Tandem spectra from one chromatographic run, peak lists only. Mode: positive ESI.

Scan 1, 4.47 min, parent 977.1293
[233.244,1.000]
[270.780,0.201]
[291.179,0.608]
[299.783,0.212]
[328.838,0.403]
[349.156,0.327]
[358.002,0.240]
[386.732,0.312]
[407.327,0.529]
[424.290,0.258]
[482.366,0.213]
[523.178,0.295]
[540.463,0.326]
[598.467,0.251]
[614.556,0.224]
[618.976,0.212]
[656.685,0.214]
[658.591,0.237]
[672.698,0.240]
[677.266,0.208]
[714.521,0.292]
[716.609,0.282]
[772.709,0.363]
[830.813,0.245]
[832.663,0.299]
[888.746,0.261]
[890.826,0.242]
[975.231,0.293]

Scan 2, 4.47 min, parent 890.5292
[215.141,0.155]
[217.241,0.144]
[233.155,0.766]
[273.021,0.198]
[291.153,0.602]
[328.925,0.224]
[331.172,0.213]
[349.134,0.442]
[386.721,0.184]
[389.132,0.162]
[407.440,0.439]
[415.724,0.225]
[465.136,0.263]
[466.024,0.163]
[482.500,0.164]
[523.559,0.242]
[524.334,0.142]
[531.979,0.152]
[560.934,0.178]
[598.558,0.206]
[619.305,0.172]
[656.527,0.190]
[714.648,0.171]
[772.705,0.248]
[830.528,0.233]
[871.416,1.000]
[872.385,0.590]
[873.569,0.325]

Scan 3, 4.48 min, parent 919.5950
[233.129,0.947]
[262.081,0.300]
[291.224,1.000]
[299.709,0.526]
[320.707,0.317]
[328.713,0.504]
[349.096,0.786]
[407.150,0.842]
[416.452,0.281]
[465.521,0.307]
[473.980,0.394]
[503.105,0.425]
[523.751,0.300]
[532.125,0.304]
[540.503,0.317]
[556.398,0.302]
[561.024,0.485]
[590.238,0.302]
[598.470,0.334]
[600.521,0.371]
[656.455,0.284]
[657.507,0.281]
[672.456,0.307]
[714.664,0.423]
[772.618,0.509]
[774.581,0.314]
[830.675,0.465]
[888.664,0.307]

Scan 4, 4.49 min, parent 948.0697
[233.143,0.551]
[262.197,0.243]
[275.032,0.135]
[291.281,0.501]
[328.754,0.233]
[331.090,0.173]
[349.178,0.302]
[357.877,0.145]
[407.296,0.328]
[445.048,0.145]
[465.467,0.248]
[482.452,0.129]
[523.199,0.235]
[541.495,0.227]
[598.497,0.148]
[648.333,0.125]
[656.492,0.224]
[658.713,0.127]
[714.565,0.249]
[716.558,0.186]
[774.769,0.166]
[830.707,0.265]
[832.644,0.140]
[888.702,0.177]
[929.519,1.000]
[930.631,0.419]
[931.612,0.269]
[945.613,0.206]

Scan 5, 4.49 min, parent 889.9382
[217.246,0.126]
[233.156,0.612]
[273.053,0.205]
[291.123,0.488]
[299.831,0.178]
[331.265,0.187]
[349.109,0.303]
[406.813,0.122]
[407.429,0.252]
[447.076,0.134]
[465.449,0.260]
[473.933,0.147]
[482.545,0.135]
[502.875,0.119]
[524.340,0.152]
[540.798,0.148]
[561.090,0.141]
[581.377,0.147]
[600.595,0.112]
[656.670,0.183]
[714.820,0.140]
[716.717,0.108]
[772.618,0.177]
[774.651,0.124]
[830.689,0.131]
[871.485,1.000]
[872.616,0.401]
[873.662,0.253]

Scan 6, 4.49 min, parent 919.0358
[233.199,1.000]
[241.767,0.301]
[261.976,0.270]
[270.743,0.566]
[291.257,0.902]
[328.756,0.687]
[349.385,0.540]
[357.745,0.273]
[386.854,0.345]
[407.183,0.755]
[444.762,0.396]
[465.541,0.343]
[482.484,0.303]
[503.011,0.431]
[523.633,0.308]
[531.995,0.306]
[540.563,0.379]
[590.257,0.303]
[598.553,0.471]
[600.520,0.276]
[656.559,0.362]
[657.566,0.278]
[714.817,0.426]
[716.816,0.282]
[772.605,0.396]
[773.778,0.287]
[830.624,0.490]
[831.698,0.306]

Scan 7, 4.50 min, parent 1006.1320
[233.178,0.595]
[273.129,0.170]
[291.243,0.434]
[292.241,0.117]
[330.985,0.195]
[349.215,0.536]
[388.777,0.120]
[407.222,0.442]
[464.887,0.223]
[483.365,0.114]
[503.138,0.117]
[523.356,0.259]
[540.519,0.168]
[556.535,0.141]
[581.339,0.200]
[598.586,0.127]
[639.297,0.137]
[657.567,0.158]
[714.641,0.136]
[716.601,0.127]
[772.511,0.190]
[830.831,0.227]
[888.649,0.160]
[890.619,0.171]
[948.810,0.140]
[987.516,1.000]
[988.629,0.697]
[989.668,0.233]

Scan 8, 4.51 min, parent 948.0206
[215.220,0.159]
[233.230,0.480]
[273.189,0.206]
[291.135,0.446]
[328.705,0.165]
[330.969,0.192]
[349.210,0.279]
[350.082,0.127]
[357.786,0.165]
[407.128,0.274]
[415.834,0.126]
[444.793,0.128]
[465.391,0.253]
[482.227,0.140]
[483.378,0.127]
[503.004,0.110]
[523.299,0.214]
[542.534,0.114]
[561.122,0.187]
[581.251,0.161]
[656.537,0.228]
[658.713,0.153]
[672.697,0.122]
[714.688,0.138]
[832.636,0.127]
[929.462,1.000]
[930.529,0.422]
[931.615,0.187]

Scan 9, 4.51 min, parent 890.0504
[215.175,0.161]
[233.130,0.470]
[273.026,0.229]
[291.239,0.372]
[331.171,0.124]
[349.133,0.247]
[349.977,0.158]
[357.764,0.110]
[389.280,0.102]
[407.306,0.265]
[408.120,0.115]
[465.485,0.255]
[474.022,0.156]
[482.503,0.096]
[503.274,0.161]
[523.228,0.161]
[524.191,0.100]
[532.119,0.104]
[540.711,0.096]
[581.496,0.100]
[598.378,0.137]
[614.599,0.111]
[656.345,0.109]
[714.674,0.148]
[772.495,0.130]
[871.436,1.000]
[872.445,0.415]
[873.525,0.276]

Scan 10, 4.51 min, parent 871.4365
[215.169,0.727]
[215.941,0.110]
[233.236,0.388]
[272.341,0.051]
[290.179,0.129]
[291.075,0.559]
[309.091,0.214]
[331.142,0.157]
[367.405,0.128]
[368.214,0.077]
[390.970,0.179]
[407.244,0.773]
[417.381,0.101]
[425.424,0.096]
[426.380,0.178]
[465.255,1.000]
[467.781,0.366]
[521.422,0.188]
[523.048,0.105]
[539.397,0.149]
[541.393,0.207]
[599.574,0.109]
[667.593,0.194]
[715.775,0.240]
[755.631,0.263]
[855.153,0.344]

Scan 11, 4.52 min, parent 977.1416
[233.264,0.977]
[262.155,0.334]
[291.177,1.000]
[357.850,0.300]
[407.301,0.714]
[444.910,0.460]
[465.352,0.591]
[473.878,0.294]
[482.364,0.296]
[503.236,0.340]
[540.465,0.463]
[598.525,0.365]
[600.541,0.295]
[618.935,0.298]
[656.674,0.347]
[657.551,0.301]
[658.543,0.384]
[672.546,0.310]
[714.702,0.403]
[716.666,0.416]
[772.604,0.503]
[774.716,0.460]
[830.624,0.521]
[832.681,0.367]
[888.765,0.555]
[890.643,0.390]
[946.758,0.415]
[948.755,0.296]

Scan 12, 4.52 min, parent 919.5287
[233.141,1.000]
[291.080,0.747]
[291.878,0.429]
[320.732,0.245]
[328.657,0.431]
[349.338,0.483]
[357.706,0.357]
[386.963,0.254]
[407.194,0.502]
[465.445,0.423]
[502.798,0.341]
[523.308,0.380]
[532.160,0.266]
[540.459,0.305]
[556.454,0.254]
[598.596,0.535]
[600.566,0.248]
[614.572,0.241]
[656.462,0.433]
[658.560,0.297]
[714.660,0.469]
[716.697,0.240]
[772.726,0.422]
[773.797,0.236]
[774.732,0.310]
[830.543,0.333]
[888.734,0.376]
[904.650,0.243]

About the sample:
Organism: Natrarchaeobius chitinivorans
Instrument: LTQ XL
Material: archaeal biomass lipid extract
Setting: hypersaline lake isolate
Study: Lipidome of archaea From Hypersaline Lakes2
